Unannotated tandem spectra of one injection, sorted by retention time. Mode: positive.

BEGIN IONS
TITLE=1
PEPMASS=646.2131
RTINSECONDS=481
190.1518 32
216.1366 31
234.1474 33
235.1360 20
244.1310 24
260.1328 25
262.1427 42
280.1550 28
302.1318 24
414.2614 21
474.2818 47
475.2799 23
534.3034 30
586.4056 100
587.4058 25
589.3651 25
590.3906 20
644.4065 35
END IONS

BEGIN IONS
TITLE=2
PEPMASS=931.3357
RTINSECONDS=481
153.0546 16
171.0641 8
365.1941 7
477.3175 100
478.3203 24
479.3257 5
END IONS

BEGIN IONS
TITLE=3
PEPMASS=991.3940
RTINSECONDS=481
153.0546 13
171.0636 6
365.1907 7
477.3168 100
478.3211 34
479.3235 7
537.3948 11
END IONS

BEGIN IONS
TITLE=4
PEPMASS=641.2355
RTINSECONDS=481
137.0067 14
153.0557 24
171.0619 14
205.1699 14
242.1117 20
262.1817 14
311.2997 17
317.1807 21
318.1864 18
335.1934 16
365.1949 26
418.3069 16
469.3057 18
477.3164 100
478.3170 40
537.3987 16
584.3877 14
639.4080 16
END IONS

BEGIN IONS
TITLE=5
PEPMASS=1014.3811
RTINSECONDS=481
153.0526 4
236.1284 5
388.2451 5
448.2640 7
477.3160 20
500.3686 10
558.3683 16
559.3752 8
560.3911 100
561.3937 45
562.3953 12
563.3568 10
564.3607 4
END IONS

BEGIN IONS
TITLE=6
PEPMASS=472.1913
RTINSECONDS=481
114.8900 8
116.0523 35
125.0352 9
125.0610 47
125.1665 8
126.0685 8
135.0433 34
149.9430 10
153.0551 100
171.0642 39
172.0681 14
172.1157 32
173.0352 8
173.1197 15
293.1702 9
362.2330 14
417.3000 12
470.3844 8
END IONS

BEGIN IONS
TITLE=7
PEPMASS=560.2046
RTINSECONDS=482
107.0505 19
162.1274 14
163.1107 32
179.0694 18
190.1214 35
208.1329 17
216.0997 15
236.1267 77
237.1328 15
254.1384 24
276.1215 20
305.1706 26
388.2446 59
389.2493 18
448.2659 86
449.2730 28
500.3695 100
501.3686 27
END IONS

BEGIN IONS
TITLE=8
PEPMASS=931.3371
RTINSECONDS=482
153.0544 18
171.0653 12
365.1938 10
477.3180 100
478.3205 31
479.3292 7
END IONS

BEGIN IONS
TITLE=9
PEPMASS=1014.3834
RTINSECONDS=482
153.0538 7
236.1273 5
388.2435 5
448.2595 5
477.3168 11
478.3183 5
500.3713 6
558.3788 13
560.3897 100
561.3947 42
562.3879 10
563.3566 9
END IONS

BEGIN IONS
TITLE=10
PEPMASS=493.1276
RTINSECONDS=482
102.0903 93
107.0478 79
154.1197 89
164.9223 71
172.1096 82
194.9552 45
219.1063 54
273.1752 77
274.8126 100
301.1434 61
341.1200 57
357.1456 62
357.7606 62
402.2147 64
405.2060 57
411.3670 84
425.1078 70
491.3309 84
END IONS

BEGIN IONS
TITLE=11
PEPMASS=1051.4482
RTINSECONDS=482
537.3936 100
538.3961 42
539.3897 20
END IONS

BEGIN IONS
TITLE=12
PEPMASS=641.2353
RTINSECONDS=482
153.0554 33
193.0508 12
205.1688 13
280.1571 11
283.2660 11
293.1707 10
305.1722 12
317.1876 35
335.1953 12
366.1993 14
388.2445 14
417.2978 28
469.3040 10
472.2503 11
477.3183 100
478.3179 41
584.4021 16
639.4124 13
END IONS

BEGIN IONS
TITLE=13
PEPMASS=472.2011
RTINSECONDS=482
107.0488 34
125.0589 57
128.1478 20
135.0443 77
136.0480 20
136.1130 36
151.0711 18
152.0168 18
153.0528 80
155.0592 17
164.1076 17
171.0648 44
172.1149 100
232.0995 18
250.1014 18
303.0737 20
362.2323 79
363.2177 23
END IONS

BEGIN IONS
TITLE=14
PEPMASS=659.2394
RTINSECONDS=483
139.1215 26
218.1116 24
223.1428 68
260.1258 30
269.1483 83
333.1410 100
334.1259 58
335.2679 38
353.2057 29
417.2688 77
418.2690 25
446.2505 26
465.3279 39
487.3084 27
547.3301 51
577.4539 56
578.4496 25
599.4340 94
END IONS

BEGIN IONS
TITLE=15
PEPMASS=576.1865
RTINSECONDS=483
110.0963 26
122.0949 64
155.9784 27
222.9440 34
240.9591 57
242.9499 38
248.1381 27
255.0516 26
401.1855 29
411.1410 39
519.2015 100
520.2036 27
521.2107 26
522.2162 27
535.2407 84
537.2309 74
573.4247 29
573.6537 27
END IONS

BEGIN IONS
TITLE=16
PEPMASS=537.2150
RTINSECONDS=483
121.1020 41
151.0371 42
162.1254 68
163.1101 67
184.8836 49
190.1236 68
191.1285 43
206.1196 47
236.1276 100
254.1451 47
275.8038 41
296.1464 40
315.1707 42
318.7873 40
318.8135 45
341.2273 44
426.6859 44
535.3969 57
END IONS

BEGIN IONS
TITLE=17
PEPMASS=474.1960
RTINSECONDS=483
125.0606 31
125.1200 10
135.0440 20
153.0544 81
171.0648 53
172.1136 27
235.0551 11
250.1056 23
253.0671 14
305.1685 32
306.1705 15
315.7045 10
362.2275 100
363.2347 54
365.1945 71
408.7360 11
417.2951 34
471.3422 12
END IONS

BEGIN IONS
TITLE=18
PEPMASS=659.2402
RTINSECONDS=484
223.1451 90
241.1542 34
269.1483 74
305.1476 31
333.1404 72
334.1306 51
353.2047 67
357.2503 33
381.2715 52
417.2720 46
443.3276 34
465.3291 45
466.3337 29
547.3317 90
548.3362 49
577.4551 35
599.4386 100
600.4460 92
END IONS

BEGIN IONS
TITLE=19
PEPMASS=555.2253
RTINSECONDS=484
105.0558 9
136.0761 8
162.0942 8
163.1103 11
181.1288 9
206.1149 9
234.1138 21
236.1260 23
252.1206 12
279.1551 32
300.0321 9
331.1643 11
386.2337 10
391.2785 100
392.2871 16
393.2843 9
443.2805 11
553.3834 94
END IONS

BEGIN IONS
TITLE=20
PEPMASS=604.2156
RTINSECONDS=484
129.9875 22
158.9582 20
165.0888 21
391.2010 34
392.2446 25
410.1173 21
474.3588 40
492.2956 23
495.3015 20
496.3120 33
502.3544 25
503.3358 44
504.3449 32
505.3526 20
537.3884 100
538.4006 26
600.8732 25
601.4756 25
END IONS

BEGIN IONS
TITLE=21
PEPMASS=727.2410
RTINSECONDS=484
135.8231 28
315.1972 40
343.1951 74
361.2119 34
369.0194 28
388.2436 44
389.2428 31
413.2654 100
414.2577 33
556.3193 31
572.4065 33
586.3970 38
659.4654 81
660.4463 52
664.5091 31
667.4651 32
671.4721 32
685.4368 63
END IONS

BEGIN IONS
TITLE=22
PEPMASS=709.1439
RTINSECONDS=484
130.0725 57
173.0768 100
181.9414 48
184.8913 81
223.8577 53
320.1760 55
321.2382 55
363.2900 53
372.1519 56
474.3593 47
477.3183 55
495.3148 51
560.3968 53
593.3997 57
653.3359 49
705.5336 55
706.4605 82
707.4872 47
END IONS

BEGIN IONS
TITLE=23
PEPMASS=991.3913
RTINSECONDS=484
128.1435 17
171.0671 16
176.9558 16
226.9509 15
265.9625 16
362.1490 16
362.2201 17
457.8810 15
474.3540 96
475.3545 72
476.3608 29
477.3185 55
478.3247 35
493.2926 16
537.3895 100
538.3983 76
539.3941 35
604.3977 23
END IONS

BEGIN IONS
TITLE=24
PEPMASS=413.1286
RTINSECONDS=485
161.0883 15
171.0038 50
172.0057 20
188.8736 11
189.0172 71
190.0175 16
200.2547 13
212.1484 15
262.9541 15
263.0865 19
271.0055 14
297.3055 16
298.9860 22
301.1388 100
302.1403 31
303.1439 14
372.1677 16
399.1999 11
END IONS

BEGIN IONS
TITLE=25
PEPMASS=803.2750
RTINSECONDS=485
301.1413 13
413.2677 100
414.2708 28
415.2720 4
END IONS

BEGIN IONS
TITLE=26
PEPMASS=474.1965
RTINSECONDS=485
116.0537 87
125.0578 19
128.1436 25
147.1148 36
153.0555 31
171.0643 34
172.1160 82
173.1182 28
248.0906 29
249.0681 35
250.1006 30
305.1302 40
306.8700 19
360.2152 32
361.1902 30
362.2286 100
363.2320 35
472.3510 42
END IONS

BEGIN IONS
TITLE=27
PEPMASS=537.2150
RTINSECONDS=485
111.0866 13
147.0042 11
154.0559 13
206.9625 14
208.1266 12
249.8001 13
250.1053 11
254.1377 14
254.2932 13
282.2771 21
369.2132 20
413.2716 12
424.2723 13
495.2979 100
495.5545 12
496.3036 52
497.3001 18
535.4395 15
END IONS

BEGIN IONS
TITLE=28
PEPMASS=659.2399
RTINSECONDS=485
139.1226 28
223.1448 72
229.1387 33
246.1491 32
269.1549 100
292.1538 49
293.1539 39
314.1310 27
353.2091 61
354.2123 30
381.2758 45
465.3450 42
486.2823 37
547.3328 37
577.4508 30
598.4025 42
599.4390 65
600.4365 60
END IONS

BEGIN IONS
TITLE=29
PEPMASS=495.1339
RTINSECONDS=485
108.0837 100
121.0967 38
154.9639 50
196.9702 46
225.2835 41
232.7894 41
235.0481 50
254.1536 36
275.8008 57
284.0723 38
288.8455 45
312.8187 37
318.7889 39
354.1044 41
413.2716 40
414.2716 47
441.8409 45
493.3077 70
END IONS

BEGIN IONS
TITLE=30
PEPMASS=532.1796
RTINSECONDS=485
142.1226 14
143.0214 14
152.8749 14
190.1586 14
196.9747 27
203.9613 12
217.9640 28
235.9858 14
236.9836 15
240.9583 12
241.1997 12
268.9424 15
379.8011 13
444.8204 14
488.4601 14
495.2944 100
529.3491 12
530.4026 13
END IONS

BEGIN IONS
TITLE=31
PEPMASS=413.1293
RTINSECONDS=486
108.9508 6
170.9681 8
171.0046 30
172.0092 6
189.0147 89
189.1004 5
190.0202 16
190.1309 6
191.1366 6
300.7501 6
301.0574 5
301.1407 100
302.1405 29
303.1469 5
345.3350 7
347.3203 7
387.1667 5
411.3329 7
END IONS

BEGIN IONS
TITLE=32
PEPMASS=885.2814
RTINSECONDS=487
301.1397 5
413.2651 30
414.2703 9
495.2997 100
496.3020 32
497.3012 4
END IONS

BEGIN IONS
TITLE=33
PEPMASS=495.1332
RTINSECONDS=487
108.0820 56
180.0989 51
205.0425 64
216.0680 47
242.9551 43
263.7935 60
288.0304 62
301.1461 77
320.1865 52
357.1703 60
374.2395 55
405.1945 47
413.2600 49
449.0230 49
472.0298 55
490.7626 62
493.2354 60
493.3204 100
END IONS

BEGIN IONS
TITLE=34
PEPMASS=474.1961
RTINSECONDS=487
95.8639 27
116.0530 64
133.1250 28
172.1151 87
173.1185 46
174.1052 34
249.0670 39
249.0956 24
250.0752 24
250.0986 25
253.0787 23
305.1305 41
361.1861 30
365.1889 100
414.0887 27
417.2963 27
471.1179 24
472.3393 28
END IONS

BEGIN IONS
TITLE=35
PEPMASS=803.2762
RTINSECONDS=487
189.0168 5
301.1408 17
413.2673 100
414.2702 28
415.2738 5
END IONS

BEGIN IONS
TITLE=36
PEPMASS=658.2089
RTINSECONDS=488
201.1287 53
219.1404 27
228.1381 49
246.1482 100
256.1316 26
274.1434 74
275.1450 39
292.1529 82
293.1578 23
310.1656 33
314.1365 31
374.1561 33
426.2607 47
486.2822 68
538.3865 23
546.3043 55
598.4060 96
599.4144 44
END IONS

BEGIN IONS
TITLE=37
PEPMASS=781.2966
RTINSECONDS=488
189.0150 6
279.1575 6
301.1415 19
391.2828 83
392.2851 25
393.2902 5
413.2658 100
414.2697 21
END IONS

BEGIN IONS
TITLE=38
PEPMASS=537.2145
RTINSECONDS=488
95.0842 51
145.0609 54
146.0166 50
153.0842 69
159.0087 74
162.1283 61
184.8846 54
255.1574 63
293.1336 50
311.2859 69
320.1444 50
334.1544 56
367.8112 59
369.2105 59
471.2398 61
495.2977 100
497.2975 60
535.3940 54
END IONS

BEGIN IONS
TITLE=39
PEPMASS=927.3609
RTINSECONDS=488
163.1029 7
215.0836 6
228.9128 7
290.1697 6
301.1401 9
368.1854 7
413.2582 14
424.2111 6
425.2570 6
483.2618 6
524.8313 7
537.3935 100
538.3971 32
539.3997 7
540.4021 12
919.2495 6
922.8309 8
925.6392 6
END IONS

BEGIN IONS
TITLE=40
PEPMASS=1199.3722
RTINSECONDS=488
128.9561 24
201.1289 24
203.1436 25
216.9294 27
219.1705 100
266.1266 25
285.1032 26
383.8069 28
389.9413 26
397.1945 26
404.4745 28
413.1545 35
457.9286 25
517.8602 26
647.4066 32
687.4381 26
921.5610 68
1175.7048 25
END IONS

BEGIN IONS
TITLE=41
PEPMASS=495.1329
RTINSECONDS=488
108.0803 65
111.9737 84
129.0533 60
135.1168 83
140.9624 81
149.0626 44
172.1116 78
180.0943 60
184.8905 75
189.1692 71
226.9417 97
357.1409 52
379.1848 68
492.3169 60
493.2314 52
493.2993 100
493.3375 54
493.5011 70
END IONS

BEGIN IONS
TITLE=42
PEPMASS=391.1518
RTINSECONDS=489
104.9068 7
110.8495 8
119.0834 7
121.0287 17
124.8551 7
137.0924 8
148.9772 6
149.0232 100
150.0286 10
151.0350 7
181.1072 7
223.1314 6
230.9766 8
253.1831 8
267.0391 7
279.1537 11
280.1738 8
305.1564 7
END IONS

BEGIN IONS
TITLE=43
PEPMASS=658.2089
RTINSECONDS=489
150.1279 26
173.0634 22
200.1431 22
201.1270 28
228.1357 60
246.1486 72
256.1357 54
274.1440 84
275.1478 27
292.1554 100
293.1542 24
314.1359 37
374.1581 50
426.2632 27
486.2841 37
546.3046 48
598.4062 87
599.4189 33
END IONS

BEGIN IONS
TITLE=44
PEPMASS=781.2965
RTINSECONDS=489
129.9858 6
189.0132 8
201.2526 5
205.8783 5
233.1717 5
279.1567 6
280.1558 9
301.1386 18
302.1386 7
372.1362 5
391.2808 83
392.2823 27
413.2652 100
414.0737 5
414.2687 38
415.2774 11
424.7882 5
779.5084 5
END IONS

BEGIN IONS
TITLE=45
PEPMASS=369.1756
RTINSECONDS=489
98.0627 13
99.0440 84
100.0498 9
127.0378 100
128.0488 13
128.8383 7
145.0529 13
153.1774 8
212.1248 12
264.0262 8
281.7317 7
314.1572 8
324.3130 6
338.1895 9
339.1712 9
364.3906 6
365.3410 5
END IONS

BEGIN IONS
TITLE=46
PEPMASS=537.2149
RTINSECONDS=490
171.1008 68
179.1493 74
260.7796 63
271.1135 63
276.0812 58
303.3027 61
320.2612 91
393.3157 75
408.7959 84
426.7928 77
429.3042 74
435.2547 63
449.2000 72
459.0226 77
478.1420 100
504.1414 75
533.3634 77
535.3475 86
END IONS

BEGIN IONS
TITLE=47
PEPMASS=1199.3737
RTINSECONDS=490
129.9930 22
147.0787 29
163.1127 26
219.1688 100
220.1750 35
319.1295 24
415.1828 26
563.2432 35
572.3992 35
573.3723 23
573.4099 23
647.4013 33
703.4149 24
733.3913 26
883.6993 26
921.5819 27
922.5636 40
1187.3937 23
END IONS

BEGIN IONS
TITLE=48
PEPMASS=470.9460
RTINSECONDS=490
97.0288 14
116.0529 55
117.0548 14
119.0465 12
131.0161 14
137.1344 13
165.1167 12
172.1145 100
174.1193 15
184.8954 17
217.1077 12
258.1060 12
286.0375 13
312.0687 13
319.8019 13
324.2198 15
385.1680 13
391.2895 11
END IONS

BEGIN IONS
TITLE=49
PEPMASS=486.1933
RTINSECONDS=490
244.0943 5
262.1032 19
374.2281 100
375.2317 25
END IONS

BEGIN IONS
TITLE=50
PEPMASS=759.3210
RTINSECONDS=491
270.1469 18
279.1534 19
281.0598 16
290.1207 17
379.1789 19
391.2792 100
392.2837 55
423.2025 16
486.3604 25
572.3992 22
645.3708 16
697.4841 22
698.4758 17
699.4999 17
714.3817 24
730.5192 15
756.5738 16
757.5092 90
END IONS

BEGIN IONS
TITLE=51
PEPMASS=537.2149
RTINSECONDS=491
109.9690 59
129.9926 67
140.0487 74
158.9601 60
166.0895 78
184.8841 60
215.1292 76
219.1117 74
283.1693 57
295.1426 62
349.2692 59
359.1504 64
402.3257 72
417.2159 100
481.2705 81
495.3065 62
535.3033 62
535.3889 60
END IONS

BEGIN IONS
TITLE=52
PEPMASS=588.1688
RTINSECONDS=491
108.0859 72
122.0944 78
123.0930 92
130.1533 73
147.0783 85
171.1133 73
175.1119 90
176.1089 67
188.1021 72
199.1400 92
237.1080 72
248.1157 77
252.8690 67
286.1478 100
328.2667 87
555.9066 70
569.9880 72
584.8848 80
END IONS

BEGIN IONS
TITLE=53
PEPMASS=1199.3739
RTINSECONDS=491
173.9839 24
189.8038 26
219.1721 100
220.1760 28
226.9496 39
235.1415 25
350.2146 25
447.9005 23
573.4191 28
574.4490 24
594.7654 24
649.4576 24
723.6874 26
921.5988 64
922.6107 35
926.5122 26
961.6555 25
1197.7567 42
END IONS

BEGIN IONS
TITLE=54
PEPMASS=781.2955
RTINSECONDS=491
122.0997 26
205.1216 22
237.0713 24
254.0921 24
282.0985 23
285.1319 23
298.1695 26
309.1775 24
320.7021 24
380.2532 25
391.2804 100
391.8989 24
413.2663 48
486.3529 29
606.3737 29
774.5091 26
779.4598 28
779.5123 31
END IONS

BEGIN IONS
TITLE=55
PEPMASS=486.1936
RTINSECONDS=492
262.1049 27
263.1050 5
374.2308 100
375.2336 22
END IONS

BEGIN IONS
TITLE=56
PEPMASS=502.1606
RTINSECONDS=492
143.0186 70
149.1355 68
157.8688 81
172.1207 89
184.8843 96
226.9489 91
252.8671 72
271.1502 77
321.1291 89
363.2033 66
393.2338 62
403.7903 96
442.3098 85
457.3282 62
475.0278 68
498.5188 100
499.2701 92
500.3603 70
END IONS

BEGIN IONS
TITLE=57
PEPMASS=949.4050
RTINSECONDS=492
374.2317 14
486.3557 100
487.3563 27
488.3590 6
END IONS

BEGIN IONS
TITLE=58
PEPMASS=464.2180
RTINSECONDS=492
107.9706 34
122.1064 30
131.0798 32
134.0939 50
148.1121 71
149.1036 30
150.0913 34
158.0964 31
166.1245 61
167.1102 40
176.1062 73
194.1163 100
204.1037 63
222.1143 59
253.0824 35
298.3395 36
309.2106 31
329.2392 39
END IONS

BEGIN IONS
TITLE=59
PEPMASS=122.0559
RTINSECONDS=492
106.0653 100
106.0825 31
107.0736 80
107.1038 9
108.0745 33
END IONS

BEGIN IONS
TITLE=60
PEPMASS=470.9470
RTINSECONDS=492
116.0549 19
128.1437 20
129.9842 19
155.0977 18
172.1144 100
173.1143 19
181.0461 21
184.1281 17
184.8878 17
189.0105 17
199.9057 15
207.8827 22
228.1215 18
240.9588 17
274.1705 17
377.1838 17
448.3452 18
469.3191 16
END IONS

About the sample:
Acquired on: maXis
Preparation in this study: Compounds diluted from 10 mM DMSO stock to 10 µM in methanol; Kinetex C18 column, 7 min water-acetonitrile gradient with 0.1% formic acid; maXis qTOF, positive ESI, data-dependent MS/MS.
Material: natural product library compound MLS001049111
Method: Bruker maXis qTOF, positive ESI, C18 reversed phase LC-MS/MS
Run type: standard
Title: NIH Natural Products Library
